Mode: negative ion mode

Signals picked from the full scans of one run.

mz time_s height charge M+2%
800.639 47 7.1e2 - -
884.601 47 5.3e2 - -
550.756 47 5.0e2 - -
634.718 47 4.8e2 - -
718.678 47 4.5e2 - -
968.563 47 3.9e2 - -
466.797 47 3.8e2 - -
1052.522 47 3.8e2 - -
298.878 47 3.8e2 - -
1222.450 47 3.3e2 - -
1136.480 47 2.9e2 1 -
888.605 47 1.7e2 - -
112.985 47 1.4e2 - -
280.906 47 1.2e2 - -
212.919 47 4.9e2 - -
130.957 47 2.3e2 - -
808.595 48 7.2e2 - -
554.717 48 5.5e2 - -
974.517 48 4.5e2 - -
896.522 48 4.1e2 - -
640.673 48 3.7e2 - -
1066.435 48 2.6e2 - -
1150.399 48 2.2e2 - -
129.962 48 7.9e1 - -
128.956 48 2.8e3 - -
644.639 48 5.1e2 - -
728.599 48 4.7e2 - -
814.556 48 3.5e2 - -
388.795 48 2.5e2 - -
988.444 48 1.6e2 - -
734.568 49 2.8e2 - -
816.565 49 1.4e2 - -
104.033 49 7.0e2 - -
173.101 49 6.9e2 - -
131.081 49 2.2e2 - -
145.058 50 1.1e3 - -
131.044 50 8.0e2 - -
108.902 50 3.6e2 - -
215.030 50 2.7e2 - -
333.056 50 2.5e2 - -
127.049 50 2.0e2 - -
524.701 50 1.3e2 - -
504.755 51 5.6e2 - -
194.942 51 5.0e2 - -
640.686 51 4.8e2 - -
232.895 51 4.3e2 - -
368.828 51 4.2e2 - -
776.617 51 2.7e2 - -
602.731 51 2.4e2 - -
486.748 51 2.3e2 - -
738.662 51 2.0e2 - -
542.704 51 1.9e2 - -
259.021 51 1.9e2 - -
604.721 51 1.1e2 - -
128.034 51 1.1e2 - -
544.703 51 8.3e1 - -
939.734 51 8.0e1 - -
530.874 51 7.1e1 - -
666.810 51 6.4e1 - -
355.085 51 5.8e1 - -
162.937 51 7.0e2 - -
245.039 51 4.1e2 - -
197.915 51 3.2e2 - -
350.820 51 2.0e2 - -
330.874 51 1.3e2 - -
165.038 51 8.8e1 - -
353.085 53 2.8e2 - -
602.994 53 1.3e2 - -
367.103 53 8.4e1 - -
107.992 53 6.6e1 - -
535.031 53 5.6e1 - -
232.891 54 2.0e2 - -
261.069 54 9.6e1 - -
318.738 54 9.6e1 - -
259.018 54 9.3e1 - -
135.028 54 4.7e1 - -
565.040 55 5.9e2 1 -
126.904 55 9.5e1 - -
700.967 55 9.1e1 - -
316.738 55 2.3e2 - -
575.005 56 3.4e2 - -
606.064 56 2.0e2 1 -
439.074 56 1.8e3 - -
781.194 56 4.1e2 - -
404.101 56 3.1e2 - -
854.073 56 3.0e2 1 -
440.083 56 2.4e2 - -
566.150 56 1.8e2 - -
537.048 56 6.7e1 - -
1208.029 56 3.8e1 - -
718.140 57 2.7e3 1 16
378.029 57 1.9e3 - -
791.026 57 1.7e3 1 35
837.015 57 1.3e3 1 38
424.021 57 1.1e3 1 6
423.027 57 1.1e3 - -
799.058 57 9.0e2 1 -
341.102 57 8.7e2 - -
764.133 57 6.5e2 1 -
880.192 57 6.3e2 - -
753.073 57 4.7e2 - -
601.127 57 3.4e2 1 -
436.038 57 3.3e2 - -
474.003 57 2.8e2 - -
845.045 57 2.2e2 - -
455.990 57 2.1e2 - -
926.185 57 1.9e2 1 -
1133.140 57 1.6e2 - -
342.110 57 1.4e2 - -
179.053 57 1.1e2 - -
209.063 57 1.1e2 - -
885.013 57 1.1e2 - -
972.953 57 9.5e1 - -
1252.020 57 9.4e1 - -
242.076 57 9.2e1 - -
795.030 57 8.5e1 - -
756.077 57 4.6e1 - -
557.943 57 3.1e2 1 26
175.022 57 2.0e2 - -
358.024 57 1.6e2 1 -
760.068 57 9.0e1 - -
337.075 57 7.9e1 - -
438.030 57 5.9e1 - -
638.020 57 4.0e1 - -
513.957 58 1.8e2 - -
540.046 58 1.6e2 - -
892.006 58 9.8e1 - -
974.949 58 5.8e1 - -
926.959 58 1.1e2 - -
693.873 58 7.9e1 - -
647.885 59 1.6e2 - -
115.002 59 1.3e2 - -
649.883 59 6.5e1 - -
783.814 59 6.2e1 - -
362.715 59 4.3e1 - -
133.012 59 1.4e2 - -
368.816 59 4.8e1 - -
232.886 60 1.4e2 - -
710.923 60 5.7e1 - -
247.843 62 5.2e1 - -
286.802 63 3.8e1 - -
142.997 63 4.9e1 - -
379.044 64 4.4e1 - -
793.019 65 4.2e1 - -
791.030 66 1.2e2 - -
137.007 69 4.2e1 - -
503.156 70 6.2e1 1 -
511.949 70 4.2e1 - -
272.085 71 8.2e1 - -
307.077 72 5.1e1 - -
359.995 72 6.1e1 - -
358.990 73 7.0e1 - -
557.943 78 9.5e1 - -
424.019 79 1.0e3 1 -
423.027 79 1.0e3 - -
883.009 79 3.5e2 1 44
358.023 79 2.5e2 - -
520.939 79 6.5e1 - -
643.169 80 5.2e1 - -
337.073 81 1.1e2 - -
358.986 87 2.2e2 - -
254.076 87 1.5e2 - -
179.047 87 6.0e1 - -
637.114 87 5.7e1 - -
404.039 88 4.6e1 - -
705.028 88 3.8e1 - -
666.064 88 2.0e2 - -
651.111 88 8.7e1 1 29
210.087 88 8.1e1 - -
637.105 88 6.0e1 - -
160.007 88 4.9e1 - -
330.034 88 4.1e1 - -
360.990 88 3.8e1 - -
306.070 89 8.7e2 1 9
272.086 89 2.5e2 - -
667.070 89 1.5e2 1 29
143.043 89 9.3e1 - -
288.065 89 8.7e1 - -
128.034 89 8.2e1 - -
344.031 89 1.9e2 - -
338.065 89 6.2e1 - -
359.993 90 1.7e2 - -
540.048 93 2.8e2 1 -
541.046 94 5.1e1 - -
137.009 95 4.4e1 - -
436.035 98 2.8e2 - -
438.032 98 5.3e1 - -
611.136 99 3.8e1 - -
358.026 102 3.9e1 - -
330.116 110 1.1e2 - -
312.106 110 3.8e1 - -
763.207 112 1.3e2 1 -
611.136 114 8.2e2 1 16
664.050 114 8.8e1 - -
665.057 114 7.6e1 - -
514.147 114 5.3e1 - -
326.106 115 4.8e1 - -
137.007 118 5.2e1 - -
645.181 119 1.3e2 - -
763.207 119 1.2e2 - -
450.053 121 2.7e2 - -
452.052 121 5.5e1 - -
647.194 121 1.7e2 - -
685.172 122 7.0e1 - -
130.086 124 3.9e1 - -
645.181 126 1.3e2 1 -
340.124 131 1.0e2 - -
500.134 134 6.6e1 - -
536.104 139 6.9e2 1 13
147.063 139 6.9e1 - -
590.020 139 4.3e1 1 -
464.064 144 1.0e3 1 19
481.052 144 2.9e2 - -
224.052 145 3.1e2 - -
163.037 145 7.4e1 - -
303.071 148 1.1e2 - -
164.070 154 5.5e1 1 -
338.088 154 8.0e1 - -
463.044 155 3.3e2 - -
479.036 155 2.5e2 - -
409.033 155 1.4e2 - -
408.022 155 8.7e2 - -
407.029 155 8.3e2 - -
422.020 155 4.0e2 1 -
477.021 155 1.9e2 - -
478.018 155 5.3e1 - -
465.046 155 4.9e1 - -
410.022 156 6.2e1 - -
382.098 160 6.1e1 - -
315.072 160 1.1e2 - -
392.000 160 5.7e1 - -
374.051 161 7.1e2 1 14
138.056 166 6.0e1 - -
508.093 166 8.3e1 - -
161.080 169 4.7e1 - -
404.004 170 9.6e1 - -
572.071 170 3.8e1 - -
957.165 172 6.1e1 - -
137.008 172 5.5e1 - -
480.078 172 1.4e3 1 7
576.999 172 2.2e2 1 -
414.086 172 1.7e2 - -
197.045 172 8.4e1 - -
446.072 173 9.3e1 - -
728.188 178 7.4e1 - -
322.090 181 5.0e1 - -
420.033 188 1.9e3 - -
436.035 188 5.3e2 1 18
421.046 188 3.7e2 - -
422.040 188 3.8e2 - -
518.957 188 5.8e1 - -
508.092 189 4.9e2 - -
423.036 189 5.7e1 - -
324.135 189 1.1e2 - -
323.128 190 7.7e2 - -
377.054 190 4.1e1 - -
153.017 192 9.7e1 - -
429.978 192 7.4e1 - -
384.983 192 6.6e1 - -
152.008 192 4.8e1 - -
625.045 192 4.6e1 - -
286.063 193 2.2e2 1 -
161.079 193 1.5e2 - -
203.081 194 8.0e1 - -
137.013 194 6.9e1 - -
137.008 197 4.8e1 - -
388.070 197 4.5e1 - -
551.169 198 1.8e2 - -
343.066 198 6.1e1 - -
591.019 201 3.2e2 - -
593.016 201 7.5e1 - -
563.026 201 5.8e1 - -
562.071 201 5.5e1 - -
1010.169 202 6.8e1 - -
492.038 202 5.9e3 - -
1038.117 202 5.6e2 1 41
1532.232 202 4.1e2 1 71
496.106 202 3.7e2 - -
1531.234 202 2.6e2 - -
1007.187 202 2.0e2 - -
1030.263 202 1.6e2 - -
290.983 202 1.2e2 - -
1502.287 202 7.8e1 1 -
493.067 203 5.3e3 - -
494.082 203 5.3e3 1 -
985.201 203 5.2e3 1 32
492.616 203 2.5e3 - -
428.097 203 1.3e3 1 13
572.054 203 1.1e3 1 21
492.427 203 1.0e3 - -
1478.311 203 2.7e2 - -
1480.320 203 1.8e2 - -
1065.169 203 1.7e2 - -
905.246 203 1.3e2 - -
1023.160 203 1.1e2 1 -
1067.158 203 7.8e1 - -
1997.376 203 5.3e1 - -
1972.426 203 4.8e1 - -
907.245 203 4.1e1 - -
1137.097 203 6.4e1 1 -
250.086 203 4.3e1 - -
940.154 204 1.6e3 1 32
860.199 204 3.3e2 - -
1487.182 204 1.7e2 - -
259.009 204 7.4e1 - -
972.144 204 4.9e1 - -
1983.281 204 3.9e1 - -
448.044 204 2.5e3 - -
450.048 204 3.0e2 - -
993.069 204 2.6e2 1 -
479.041 204 2.3e2 - -
527.012 204 1.5e2 - -
447.549 204 1.3e2 - -
962.135 204 9.1e1 - -
964.124 204 8.7e1 - -
1443.128 204 7.8e1 - -
917.088 204 7.4e1 - -
481.050 204 5.2e1 - -
927.099 204 5.2e1 - -
978.104 204 4.8e1 - -
545.010 204 3.8e1 - -
895.116 205 1.9e2 - -
388.073 205 1.6e2 - -
463.048 205 1.0e2 1 22
642.983 205 5.1e1 - -
445.037 205 4.4e1 - -
451.047 205 2.2e2 - -
545.973 205 1.1e2 - -
417.099 206 4.6e1 - -
223.058 207 2.4e2 - -
385.108 207 7.9e1 - -
160.038 210 6.3e1 - -
388.068 211 7.0e2 1 15
446.111 213 2.2e2 - -
447.053 213 2.1e2 - -
755.195 214 1.1e2 1 -
455.086 214 4.1e1 - -
137.009 215 4.7e1 - -
455.092 215 4.3e1 - -
521.191 221 7.1e1 - -
508.090 222 4.9e2 - -
510.094 222 8.1e1 - -
447.053 222 5.4e1 - -
493.102 222 4.2e1 - -
739.196 225 2.7e3 1 9
838.127 225 1.4e2 1 22
1133.293 225 8.3e1 - -
443.998 225 6.2e1 - -
434.056 228 2.7e2 1 20
452.050 228 4.8e1 - -
450.050 228 2.4e2 - -
583.197 228 5.3e1 - -
551.169 230 3.3e2 1 9
531.038 230 2.3e2 - -
265.070 230 1.8e2 - -
396.166 230 1.5e2 - -
310.091 230 4.6e1 - -
386.108 230 1.6e3 - -
824.136 230 6.8e2 - -
1210.257 230 3.7e2 1 41
871.152 230 3.3e2 1 35
771.222 230 3.2e2 - -
206.053 230 2.4e2 - -
224.065 230 2.0e2 - -
164.046 230 1.9e2 - -
325.090 230 1.8e2 1 -
826.143 230 1.2e2 - -
607.160 230 8.5e1 - -
179.071 230 6.1e1 - -
841.192 230 5.1e1 - -
205.042 231 1.3e3 - -
247.058 231 5.8e2 1 -
530.030 231 3.9e2 - -
387.118 231 3.4e2 1 -
190.024 231 3.3e2 - -
769.212 231 1.6e2 1 -
473.090 231 7.2e1 - -
221.078 231 7.0e1 - -
533.038 231 6.7e1 - -
875.142 231 5.3e1 - -
116.928 231 5.1e1 - -
526.033 231 4.7e1 - -
453.099 231 3.9e1 - -
501.078 231 9.0e1 - -
427.099 231 6.4e1 - -
431.188 232 1.2e2 - -
593.145 233 1.3e2 1 -
233.066 233 1.1e2 - -
232.068 234 2.2e2 - -
433.203 235 3.9e1 - -
478.051 235 1.8e3 - -
479.054 235 1.3e3 - -
509.050 235 3.2e2 1 -
1008.037 235 9.8e1 - -
861.159 235 9.2e1 - -
525.041 235 8.0e1 - -
993.073 235 5.1e1 - -
953.104 235 4.7e1 - -
873.152 236 3.6e2 1 46
493.058 236 2.6e2 - -
